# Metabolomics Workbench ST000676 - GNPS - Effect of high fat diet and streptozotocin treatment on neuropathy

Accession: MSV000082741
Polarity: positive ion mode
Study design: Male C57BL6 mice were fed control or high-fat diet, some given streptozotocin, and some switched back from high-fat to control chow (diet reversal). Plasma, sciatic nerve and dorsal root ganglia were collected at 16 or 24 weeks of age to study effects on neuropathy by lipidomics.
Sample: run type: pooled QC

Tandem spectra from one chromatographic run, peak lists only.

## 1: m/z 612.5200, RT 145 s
279.231:123; 391.355:144; 405.373:106; 435.344:156; 525.372:129;
541.463:50; 559.466:464; 577.482:999; 595.490:800; 612.515:302

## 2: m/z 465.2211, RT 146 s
167.064:88; 220.126:274; 223.145:113; 225.068:64; 235.146:710;
237.163:171; 281.107:147; 311.315:60; 331.148:999; 465.216:289

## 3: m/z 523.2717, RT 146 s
59.062:96; 184.074:150; 235.150:98; 327.195:55; 331.135:34;
403.208:203; 505.349:51; 505.419:192; 506.381:38; 523.273:999

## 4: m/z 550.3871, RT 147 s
119.086:79; 120.089:30; 133.064:29; 184.073:339; 237.161:27;
398.211:19; 491.287:44; 532.281:26; 533.284:412; 550.382:999

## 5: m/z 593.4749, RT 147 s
279.230:68; 403.364:81; 461.355:44; 540.455:40; 557.461:201;
558.458:228; 575.469:356; 575.504:40; 576.479:239; 593.478:999

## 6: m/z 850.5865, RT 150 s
465.236:135; 487.277:85; 546.351:508; 568.332:34; 850.588:999

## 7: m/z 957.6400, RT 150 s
104.106:29; 487.283:29; 488.296:41; 546.350:204; 547.355:50;
560.374:29; 816.014:21; 816.512:158; 902.465:15; 957.644:999

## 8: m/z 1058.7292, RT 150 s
104.107:5; 506.340:8; 524.372:70; 525.357:9; 546.358:40;
562.321:10; 797.043:11; 1047.740:230; 1055.361:8; 1058.724:999

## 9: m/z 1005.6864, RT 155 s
369.300:58; 524.371:999; 659.283:27; 735.284:60; 945.523:323;
1005.695:684

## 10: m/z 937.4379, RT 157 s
301.140:384; 659.286:953; 937.438:999

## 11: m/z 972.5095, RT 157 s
581.243:116; 637.305:999; 638.312:27; 654.331:353

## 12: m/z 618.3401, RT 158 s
88.080:56; 88.114:999; 119.085:105; 337.242:76; 338.238:66;
339.247:132; 340.254:86; 531.279:424; 601.322:216; 616.527:41

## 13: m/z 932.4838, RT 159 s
581.243:97; 637.305:999; 654.327:563; 932.480:141

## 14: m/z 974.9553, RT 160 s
581.244:116; 637.303:999; 638.310:85; 639.311:56; 640.313:29;
654.330:237; 655.329:21; 659.287:698; 966.450:50; 974.959:999

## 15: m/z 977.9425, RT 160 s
659.286:581; 659.786:35; 660.289:287; 977.937:999

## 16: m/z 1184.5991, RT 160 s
119.085:22; 397.200:50; 411.180:25; 531.275:999; 548.299:155;
637.303:73; 654.334:28; 1184.602:549

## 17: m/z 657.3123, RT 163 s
527.186:35; 528.193:42; 581.244:69; 582.245:61; 583.249:98;
584.251:250; 637.304:200; 638.312:147; 639.310:84; 640.315:999

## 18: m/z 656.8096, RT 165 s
526.178:39; 527.190:67; 581.241:95; 582.246:63; 583.249:337;
637.305:275; 639.311:999; 640.305:33; 654.331:50; 656.809:107

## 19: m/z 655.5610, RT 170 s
59.063:26; 526.186:67; 581.248:46; 582.243:371; 638.310:999;
655.565:239

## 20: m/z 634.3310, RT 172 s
59.062:928; 103.085:529; 397.201:617; 493.380:298; 531.246:285;
531.267:238; 531.290:999; 572.173:642; 617.181:256; 617.435:513

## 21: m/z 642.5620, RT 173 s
111.096:54; 263.243:65; 281.246:147; 299.254:45; 317.266:102;
362.232:80; 522.369:49; 625.265:53; 625.492:155; 642.556:999

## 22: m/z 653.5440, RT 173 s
59.062:59; 219.174:258; 524.286:37; 580.325:34; 580.351:27;
636.293:37; 636.444:25; 637.290:28; 637.320:31; 653.548:999

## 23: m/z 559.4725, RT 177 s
59.064:38; 147.116:28; 360.058:29; 376.089:22; 489.406:25;
523.440:70; 541.467:27; 542.261:98; 542.377:71; 559.465:999

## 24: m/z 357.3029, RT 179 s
59.062:243; 102.093:107; 111.114:148; 132.065:121; 247.244:999;
265.253:843; 283.267:237; 298.281:243; 339.284:995; 340.287:195

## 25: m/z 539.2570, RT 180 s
159.080:244; 175.016:78; 185.076:72; 231.079:89; 253.128:58;
483.192:85; 483.207:62; 521.381:180; 522.416:53; 539.256:999

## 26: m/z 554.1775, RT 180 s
207.032:70; 223.064:202; 266.996:115; 281.050:174; 297.081:58;
355.070:599; 371.101:999; 519.140:64; 537.148:75; 554.175:259

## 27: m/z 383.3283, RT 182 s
81.068:31; 95.086:14; 151.154:14; 273.264:14; 301.143:557;
322.994:15; 323.228:79; 351.291:21; 365.342:24; 383.329:999

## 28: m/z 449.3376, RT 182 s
59.062:999; 171.147:91; 326.987:126; 367.283:133; 389.238:137;
407.248:105; 431.347:72

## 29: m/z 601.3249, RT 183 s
71.061:890; 173.126:94; 481.211:196; 481.354:130; 583.458:359;
601.332:999

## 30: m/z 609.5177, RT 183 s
167.070:256; 417.374:62; 433.367:999; 547.367:40; 551.337:40;
568.282:92; 574.468:62; 574.514:62; 592.465:73; 609.512:752
